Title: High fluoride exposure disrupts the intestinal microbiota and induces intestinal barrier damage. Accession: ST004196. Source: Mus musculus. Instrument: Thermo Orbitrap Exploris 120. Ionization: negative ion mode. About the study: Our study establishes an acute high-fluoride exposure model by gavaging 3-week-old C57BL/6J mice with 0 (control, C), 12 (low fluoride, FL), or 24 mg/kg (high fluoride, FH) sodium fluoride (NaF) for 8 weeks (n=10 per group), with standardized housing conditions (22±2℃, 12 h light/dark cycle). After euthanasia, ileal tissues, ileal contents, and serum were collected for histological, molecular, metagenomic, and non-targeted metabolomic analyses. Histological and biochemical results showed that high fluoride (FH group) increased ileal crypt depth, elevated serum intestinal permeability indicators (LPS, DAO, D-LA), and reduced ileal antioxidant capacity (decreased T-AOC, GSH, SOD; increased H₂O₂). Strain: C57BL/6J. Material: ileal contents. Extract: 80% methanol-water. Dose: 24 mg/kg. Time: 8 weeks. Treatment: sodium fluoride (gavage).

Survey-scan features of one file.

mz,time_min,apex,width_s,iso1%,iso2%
248.0769,0.70,8.2e5,1,-,-
250.0385,0.70,8.1e5,1,-,-
279.0383,0.70,7.9e5,1,-,-
290.0987,0.70,7.8e5,5,-,-
353.0717,0.70,7.6e5,1,-,-
311.0981,0.70,7.1e5,2,-,-
221.0297,0.70,7.0e5,4,-,-
99.0086,0.70,6.8e5,2,-,-
292.0352,0.70,6.8e5,1,-,-
480.1134,0.70,6.6e5,1,-,-
376.1352,0.70,6.4e5,2,-,-
403.1462,0.70,6.4e5,3,-,-
357.0580,0.70,6.2e5,1,-,-
419.0954,0.70,5.9e5,2,-,-
161.0087,0.70,5.9e5,3,-,-
283.0510,0.70,5.7e5,1,-,-
343.1240,0.70,5.7e5,1,-,-
603.1776,0.70,5.6e5,3,-,-
221.0662,0.70,5.5e5,3,-,-
671.1843,0.70,5.5e5,3,-,-
303.0841,0.70,5.4e5,1,-,-
319.1140,0.70,5.2e5,10,-,-
318.0936,0.70,5.0e5,2,-,-
271.0055,0.70,4.2e6,2,-,-
290.0876,0.70,3.5e6,2,11,-
167.0206,0.70,2.9e6,2,-,-
204.0874,0.70,1.7e6,2,-,-
151.0258,0.70,1.5e6,2,-,-
281.0540,0.70,1.4e6,2,-,-
256.0932,0.70,1.4e6,2,-,-
196.0611,0.70,1.2e6,2,-,-
206.0489,0.70,1.1e6,2,-,-
115.0034,0.70,1.1e6,1,-,-
147.0488,0.70,1.1e6,3,-,-
187.0720,0.70,1.1e6,2,-,-
185.0563,0.70,1.0e6,2,-,-
295.1028,0.70,9.0e5,2,-,-
163.0608,0.70,8.6e5,1,-,-
244.1299,0.70,7.5e5,1,-,-
187.1084,0.70,7.3e5,2,-,-
272.0536,0.70,7.1e5,2,-,-
190.0717,0.70,6.9e5,2,-,-
432.1727,0.70,6.6e5,1,-,-
325.1132,0.70,6.3e5,2,-,-
330.1299,0.70,5.8e5,1,-,-
231.0618,0.70,5.7e5,2,-,-
116.0714,0.70,5.7e5,2,-,-
196.0281,0.70,5.6e5,4,-,-
232.0378,0.70,5.4e5,1,-,-
272.0882,0.70,5.1e5,2,-,-
116.0350,0.70,9.9e5,6,-,-
266.0882,0.70,7.6e5,2,-,-
302.0655,0.70,6.5e5,1,-,-
174.0404,0.71,5.3e5,4,-,-
207.8364,0.71,1.4e6,3,-,-
205.8393,0.71,1.2e6,3,-,-
94.9249,0.71,9.9e5,4,-,-
77.9106,0.72,8.6e5,1,-,-
274.1404,0.72,7.4e5,4,-,-
435.0434,0.72,6.3e5,4,-,-
221.9508,0.73,1.0e6,4,-,-
183.9625,0.73,6.9e5,7,-,-
92.9278,0.73,1.4e6,4,-,-
204.0040,0.73,1.0e6,5,-,-
346.9649,0.73,7.3e5,5,-,-
320.0147,0.73,6.0e5,4,-,-
597.0961,0.74,1.9e6,8,19,58
759.1481,0.74,1.3e6,4,29,83
102.9566,0.74,7.1e5,7,-,-
181.9656,0.74,1.7e6,6,-,-
257.0774,0.74,6.0e5,5,-,-
242.0513,0.75,1.9e6,9,-,-
187.8606,0.75,9.8e5,4,-,-
110.9755,0.75,7.3e5,8,-,-
189.8576,0.75,5.9e5,4,-,-
263.0439,0.76,6.3e5,3,-,-
566.1565,0.76,1.8e6,10,23,-
418.1195,0.76,7.2e5,6,-,-
128.0350,0.77,2.3e6,4,-,-
404.1035,0.77,1.2e6,6,-,-
728.2089,0.77,1.2e6,5,-,-
208.9846,0.77,5.9e5,5,-,-
87.0086,0.77,4.2e6,6,4,-
607.1253,0.78,8.2e5,9,-,-
769.1770,0.78,6.1e5,6,32,-
160.0612,0.78,5.5e5,5,-,-
329.0112,0.79,3.8e6,12,-,-
617.1538,0.79,1.0e6,12,-,-
779.2059,0.79,8.3e5,8,-,-
271.1028,0.79,5.6e5,3,-,-
563.1817,0.79,5.3e5,10,-,-
283.0665,0.80,8.1e5,12,-,-
755.2459,0.80,7.9e5,4,32,-
191.9944,0.80,6.2e5,6,-,-
445.1552,0.80,5.3e5,3,-,-
269.0872,0.80,4.3e6,4,14,-
712.2221,0.80,4.0e6,10,-,-
593.1924,0.81,1.5e6,4,29,-
431.1397,0.81,8.5e5,4,-,-
665.2125,0.81,1.4e6,10,29,-
713.2239,0.82,1.3e6,10,-,-
503.1603,0.82,1.2e6,13,25,-
79.0250,0.82,5.1e5,7,-,-
112.9854,0.84,1.3e6,12,-,-
155.0094,0.86,5.5e5,7,-,-
75.0086,0.86,2.1e6,12,-,-
75.0086,0.89,2.3e6,2,-,-
540.0530,0.89,7.0e5,6,-,-
235.0389,0.89,5.8e5,4,-,-
235.9256,0.89,6.6e5,7,-,-
224.0229,0.90,7.4e5,4,-,-
190.9280,0.91,9.6e5,7,-,-
445.1190,0.92,8.0e5,7,20,-
254.9811,0.92,3.9e6,4,7,3
88.9878,0.92,1.3e6,3,-,-
769.2236,0.92,1.0e6,4,33,-
207.0142,0.93,5.0e5,3,-,-
96.9599,0.93,1.4e6,2,-,-
302.0332,0.93,8.5e5,2,12,-
601.1282,0.93,5.5e5,2,30,-
75.0086,0.94,2.5e6,17,-,-
203.0669,0.94,1.3e6,2,8,-
217.0826,0.94,2.2e6,3,7,-
519.1558,0.94,1.1e6,2,20,-
262.0014,0.94,9.6e5,2,-,-
150.0418,0.94,7.6e5,1,-,-
841.2633,0.94,5.7e5,2,56,-
236.0772,0.94,1.0e6,3,-,-
605.1923,0.94,9.2e5,1,29,-
205.0285,0.94,8.8e5,2,-,-
145.0139,0.95,3.4e6,2,-,-
400.0480,0.95,3.2e6,2,14,8
251.0767,0.95,2.6e6,2,11,-
137.0353,0.95,1.9e6,2,-,-
593.1926,0.95,1.8e6,2,21,-
234.0073,0.95,1.7e6,2,-,-
755.2453,0.95,1.5e6,2,28,-
295.0596,0.95,1.5e6,1,19,-
873.2714,0.95,1.4e6,2,42,-
241.9794,0.95,1.2e6,5,-,-
591.1766,0.95,1.0e6,2,41,-
723.2186,0.95,8.4e5,2,40,-
619.1720,0.95,6.9e5,2,-,-
242.0777,0.95,6.6e5,3,-,-
259.0566,0.95,6.5e5,2,-,-
265.0562,0.95,5.1e5,2,-,-
111.0197,0.95,3.9e6,2,7,-
173.0087,0.95,3.2e6,2,-,-
174.0404,0.95,3.1e6,2,9,-
196.0611,0.95,2.7e6,2,-,-
245.1137,0.95,2.6e6,2,12,-
135.0310,0.95,2.6e6,2,-,-
229.0825,0.95,2.5e6,2,12,-
116.0350,0.95,2.3e6,2,-,-
231.0982,0.95,2.0e6,2,-,-
261.0722,0.95,1.4e6,2,-,-
231.0617,0.95,1.4e6,2,-,-
180.0332,0.95,1.4e6,2,-,-
301.9970,0.95,1.3e6,2,11,-
185.0564,0.95,1.3e6,2,-,-
111.0085,0.95,1.3e6,2,-,-
218.0665,0.95,1.3e6,2,-,-
353.0716,0.95,1.1e6,2,-,-
242.1142,0.95,9.4e5,2,-,-
515.1243,0.95,9.3e5,2,-,-
346.1245,0.95,9.2e5,2,-,-
318.1300,0.95,9.0e5,2,-,-
404.1298,0.95,8.7e5,2,-,-
357.1405,0.95,8.4e5,2,-,-
337.0767,0.95,8.4e5,1,-,-
158.0455,0.95,8.2e5,2,-,-
237.0613,0.95,8.0e5,2,-,-
228.0985,0.95,7.9e5,2,-,-
432.1728,0.95,7.6e5,2,-,-
278.1238,0.95,7.2e5,2,-,-
215.0669,0.95,7.1e5,2,-,-
187.1084,0.95,7.0e5,2,-,-
332.1091,0.95,7.0e5,2,-,-
322.1137,0.95,6.6e5,2,-,-
271.9902,0.95,6.5e5,3,-,-
219.0506,0.95,6.5e5,2,-,-
237.0546,0.95,6.3e5,1,-,-
163.0609,0.95,6.3e5,2,-,-
292.1033,0.95,6.2e5,2,-,-
206.0125,0.95,6.2e5,2,-,-
247.0025,0.95,6.2e5,2,-,-
209.0121,0.95,6.1e5,2,-,-
444.1362,0.95,6.1e5,2,-,-
603.1764,0.95,6.0e5,2,-,-
376.1353,0.95,5.9e5,2,-,-
855.2602,0.95,5.6e5,2,-,-
227.0669,0.95,5.5e5,1,-,-
357.0854,0.95,5.5e5,1,-,-
236.0597,0.95,5.4e5,2,-,-
335.0484,0.95,5.4e5,1,-,-
272.0882,0.95,5.3e5,2,-,-
458.1154,0.95,5.3e5,1,-,-
200.0560,0.95,5.2e5,2,-,-
325.1138,0.95,5.2e5,1,-,-
246.0614,0.95,5.0e5,2,-,-
232.0459,0.95,5.0e5,2,-,-
249.0069,0.96,3.8e6,2,9,5
247.0930,0.96,3.1e6,2,10,-
269.0872,0.96,2.9e6,3,9,-
275.0879,0.96,2.9e6,2,10,-
256.0934,0.96,2.7e6,2,14,-
203.0193,0.96,2.6e6,2,9,-
204.0873,0.96,2.1e6,2,-,-
794.2556,0.96,2.0e6,2,31,-
289.0671,0.96,1.9e6,2,14,-
186.0404,0.96,1.7e6,2,-,-
216.0509,0.96,1.6e6,2,-,-
216.0985,0.96,1.6e6,2,-,-
148.0434,0.96,1.2e6,2,-,-
275.0702,0.96,1.1e6,2,26,-
403.1463,0.96,1.1e6,2,22,-
130.0507,0.96,1.0e6,2,-,-
291.0174,0.96,8.6e5,5,-,-
122.0244,0.96,8.4e5,2,-,-
204.0509,0.96,8.4e5,2,-,-
190.0717,0.96,7.5e5,2,-,-
177.0764,0.96,6.6e5,2,-,-
431.1401,0.96,6.4e5,3,-,-
147.0296,0.96,6.4e5,2,-,-
280.0681,0.96,6.3e5,2,-,-
244.1297,0.96,6.3e5,2,-,-
187.0416,0.96,5.9e5,1,-,-
956.3079,0.96,5.4e5,2,-,-
202.0717,0.96,5.4e5,3,-,-
362.1196,0.96,5.4e5,2,-,-
333.0938,0.96,5.2e5,1,-,-
215.1033,0.96,5.0e5,3,-,-
632.2031,0.96,1.2e6,2,19,-
330.1300,0.96,8.9e5,3,-,-
402.1625,0.96,7.4e5,2,-,-
195.0332,0.96,6.8e5,4,-,-
470.1505,0.96,5.0e5,2,-,-
308.0984,0.97,1.8e6,2,12,28
354.0425,0.97,7.4e5,8,-,-
321.0747,0.97,7.3e5,2,-,-
182.0455,0.97,7.9e5,2,-,-
159.0295,0.97,5.8e5,4,-,-
187.0720,0.98,1.9e6,5,-,-
217.0350,0.98,1.5e6,5,10,-
266.0888,0.99,1.0e6,3,8,-
217.1189,1.00,1.2e6,5,10,-
234.0614,1.00,5.2e5,5,-,-
274.1039,1.00,1.7e6,3,10,-
371.1563,1.00,7.9e5,5,16,-
373.1356,1.01,1.4e6,3,12,-
229.0825,1.01,1.4e6,3,10,-
325.9962,1.01,8.4e5,3,15,-
375.1514,1.02,5.1e5,5,-,-
206.0493,1.02,6.7e5,3,-,-
314.0986,1.02,5.6e5,3,12,-
295.1028,1.03,2.9e6,3,13,-
325.1135,1.03,6.3e5,3,13,-
495.1823,1.03,5.8e5,3,20,-
189.0401,1.03,1.7e6,4,9,-
203.1033,1.03,1.1e6,3,11,-
428.0431,1.03,1.4e6,6,14,10
190.9281,1.03,1.2e6,5,-,-
258.1454,1.04,7.8e5,3,12,-
222.0442,1.04,7.1e5,3,-,-
235.9256,1.04,6.7e5,5,-,-
146.9383,1.04,5.1e5,5,-,-
227.0669,1.06,3.1e6,2,11,-
260.0229,1.06,1.8e6,3,11,-
292.1033,1.06,1.3e6,3,13,-
302.0986,1.06,1.2e6,3,11,-
332.1457,1.06,1.0e6,3,15,-
376.1352,1.06,7.7e5,3,15,-
300.1194,1.06,6.5e5,3,-,-
331.0777,1.06,6.3e5,3,-,-
261.1087,1.07,3.8e6,3,10,-
274.1403,1.07,3.6e6,2,12,-
297.0214,1.07,3.0e6,8,10,9
187.1084,1.07,2.6e6,2,8,-
290.0623,1.07,1.7e6,2,11,-
293.0876,1.07,8.8e5,4,12,-
103.0034,1.07,3.8e6,9,-,-
335.0910,1.07,2.3e6,2,16,-
231.1346,1.07,1.6e6,2,13,-
345.0929,1.07,1.5e6,2,13,-
115.0034,1.07,1.4e6,3,-,-
204.0873,1.07,1.2e6,4,8,-
317.0983,1.07,8.4e5,3,15,-
223.0278,1.07,7.6e5,3,-,-
248.0229,1.07,6.8e5,3,-,-
147.0296,1.07,5.8e5,3,-,-
393.0964,1.07,5.7e5,2,17,-
289.1035,1.07,5.5e5,3,-,-
230.0666,1.08,2.7e6,3,11,-
426.0637,1.08,2.5e6,4,15,8
323.0978,1.08,2.1e6,2,15,-
414.1145,1.08,1.1e6,2,18,-
373.1720,1.08,5.2e5,3,-,-
173.0928,1.08,3.9e6,2,8,-
186.0404,1.08,2.7e6,3,10,-
222.0401,1.08,2.5e6,3,-,-
183.0329,1.08,9.0e5,5,-,-
358.1246,1.08,7.5e5,5,-,-
200.0561,1.08,5.7e5,6,-,-
207.0156,1.08,5.7e5,3,-,-
302.0328,1.08,5.3e5,3,-,-
99.0086,1.08,5.1e5,4,-,-
312.0942,1.08,5.1e5,2,-,-
373.0879,1.09,2.1e6,2,16,-
199.0720,1.09,2.1e6,4,10,-
302.0655,1.09,1.3e6,2,11,31
73.0294,1.09,1.3e6,2,-,-
218.0666,1.09,1.1e6,4,8,-
100.0402,1.09,7.3e5,3,-,-
384.1153,1.09,6.4e5,2,-,-
344.0975,1.09,6.0e5,2,-,-
244.1298,1.09,1.7e6,5,12,-
88.0402,1.09,1.4e6,3,-,-
397.1468,1.09,1.2e6,2,21,-
329.0868,1.09,6.6e5,5,-,-
361.0695,1.09,5.5e5,3,17,-
310.1134,1.10,6.9e5,3,-,-
231.0982,1.10,1.8e6,5,12,-
444.1726,1.10,6.4e5,4,18,26
339.1664,1.10,2.8e6,3,16,-
382.1358,1.10,5.6e5,2,-,-
259.0930,1.11,2.9e6,3,-,-
180.0155,1.11,1.4e6,3,-,-
399.1148,1.11,8.5e5,3,18,-
388.1827,1.11,2.2e6,3,18,-
297.1185,1.11,1.6e6,3,14,-
190.0717,1.11,7.2e5,3,-,-
205.0173,1.11,7.0e5,5,-,-
287.0894,1.12,8.8e5,4,-,-
205.0349,1.12,8.3e5,5,-,-
287.0547,1.12,6.7e5,3,-,-
379.1059,1.12,6.4e5,4,20,-
309.1185,1.12,5.2e5,7,-,-
292.1396,1.12,2.5e6,6,13,-
165.0223,1.12,2.4e6,6,5,-
288.1194,1.12,1.2e6,3,-,-
328.1151,1.12,8.5e5,4,13,13
479.1582,1.12,7.4e5,4,-,-
485.1503,1.13,2.3e6,3,19,6
205.0649,1.13,2.1e6,3,8,-
345.1407,1.13,7.1e5,3,-,-
386.1195,1.13,1.3e6,3,-,-
284.0250,1.13,7.0e5,5,-,-
255.9596,1.13,5.7e5,3,-,-
361.1058,1.14,3.0e6,4,15,14
188.0561,1.14,2.6e6,3,8,-
130.0871,1.14,2.4e6,3,6,-
205.0714,1.14,1.7e6,3,9,10
265.9883,1.14,1.5e6,4,9,34
235.0719,1.14,1.4e6,3,18,-
491.1927,1.14,1.4e6,3,20,-
566.2201,1.14,1.1e6,3,51,-
215.1033,1.14,1.0e6,3,-,-
304.1508,1.14,6.6e5,3,-,-
576.2816,1.14,5.7e5,2,28,-
273.1451,1.14,5.4e5,3,-,-
215.0324,1.14,2.7e6,4,7,34
197.0564,1.14,1.2e6,3,-,-
427.1451,1.14,7.7e5,3,19,-
360.0980,1.14,5.2e5,4,-,-
406.1035,1.15,1.0e6,5,18,-
605.2779,1.15,8.3e5,3,29,-
392.1125,1.15,6.0e5,3,17,-
303.0496,1.15,2.0e6,3,11,30
237.0910,1.15,1.8e6,3,11,-
287.1355,1.15,7.7e5,3,-,-
125.0354,1.15,6.5e5,3,-,-
232.0822,1.15,5.1e5,3,-,-
325.1068,1.16,2.2e6,4,12,4
201.1241,1.16,1.9e6,3,12,-
345.1770,1.16,6.5e5,4,16,-
330.0687,1.16,5.8e5,3,-,-
265.0924,1.16,3.1e6,3,5,-
186.0768,1.16,7.9e5,3,-,-
293.0873,1.17,3.6e6,3,-,-
173.0452,1.17,1.4e6,5,10,-
260.1247,1.17,5.7e5,4,-,-
302.1352,1.18,8.4e5,4,16,-
213.1241,1.18,2.6e6,5,11,-
318.1300,1.19,5.7e5,3,12,-
219.0771,1.22,1.4e6,4,12,-
238.0209,1.22,1.6e6,4,8,10
204.0874,1.23,6.9e5,4,9,-
332.1457,1.24,6.4e5,4,16,-
263.0700,1.24,5.5e5,4,13,-
75.0086,1.25,1.5e6,3,-,-
307.9898,1.25,2.5e6,8,10,8
346.1247,1.25,1.0e6,5,-,-
293.0873,1.26,3.9e6,5,13,2
75.0086,1.28,1.5e6,3,-,-
211.0721,1.30,6.8e5,5,11,-
295.1028,1.32,4.0e6,5,11,2
288.1196,1.33,1.5e6,5,13,2
75.0086,1.34,1.5e6,3,-,-
346.1611,1.35,7.4e5,5,18,7
257.0775,1.36,2.2e6,5,11,2
